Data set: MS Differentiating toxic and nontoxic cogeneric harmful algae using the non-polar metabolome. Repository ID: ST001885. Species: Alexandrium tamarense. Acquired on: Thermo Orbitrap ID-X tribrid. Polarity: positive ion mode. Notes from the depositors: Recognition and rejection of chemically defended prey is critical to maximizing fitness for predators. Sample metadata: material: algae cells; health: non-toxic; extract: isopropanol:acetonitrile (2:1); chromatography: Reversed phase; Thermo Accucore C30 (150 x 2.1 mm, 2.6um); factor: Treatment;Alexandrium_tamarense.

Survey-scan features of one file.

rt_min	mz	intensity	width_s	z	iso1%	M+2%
2.14	576.332	7.7e5	3	1	36	-
2.14	614.426	7.5e5	6	-	-	-
2.14	678.458	5.5e5	3	-	-	-
2.14	922.668	5.4e5	3	-	-	-
2.14	854.542	4.5e5	2	-	-	-
2.14	1265.393	4.4e5	2	-	-	-
2.14	662.424	3.9e5	2	-	-	-
2.15	653.345	2.7e6	4	1	40	-
2.15	544.384	2.5e6	3	1	32	-
2.15	319.284	2.1e6	3	1	18	-
2.15	870.573	2.1e6	3	1	59	18
2.15	866.530	1.6e6	4	1	48	-
2.15	834.615	1.2e6	3	1	55	-
2.15	634.453	1.2e6	6	1	33	-
2.15	473.779	1.1e6	3	2	54	-
2.15	364.342	1.0e6	4	-	-	-
2.15	523.795	8.9e5	3	2	81	-
2.15	878.641	8.4e5	3	1	55	-
2.15	960.532	7.0e5	3	1	52	-
2.15	852.477	5.1e5	3	-	-	-
2.16	718.468	2.8e6	3	1	48	-
2.16	480.787	2.7e6	4	2	58	-
2.16	481.786	2.4e6	4	2	63	-
2.16	530.803	2.4e6	3	2	71	-
2.16	531.802	2.2e6	3	2	84	-
2.16	336.311	1.5e6	4	-	-	-
2.16	755.521	1.3e6	3	1	56	-
2.16	758.520	8.3e5	3	1	44	-
2.16	630.379	7.5e5	3	1	37	-
2.16	352.321	6.9e5	8	-	-	-
2.16	778.489	6.7e5	4	-	-	-
2.16	823.461	6.4e5	9	-	-	-
2.16	590.351	5.2e5	4	1	59	-
2.16	675.401	5.0e5	4	-	-	-
2.16	535.321	4.7e5	2	-	-	-
2.16	748.500	4.3e5	3	-	-	-
2.16	1283.700	4.0e5	2	-	-	-
2.16	420.311	3.8e5	4	-	-	-
2.17	537.811	3.6e6	3	2	69	-
2.17	487.795	3.5e6	4	2	64	-
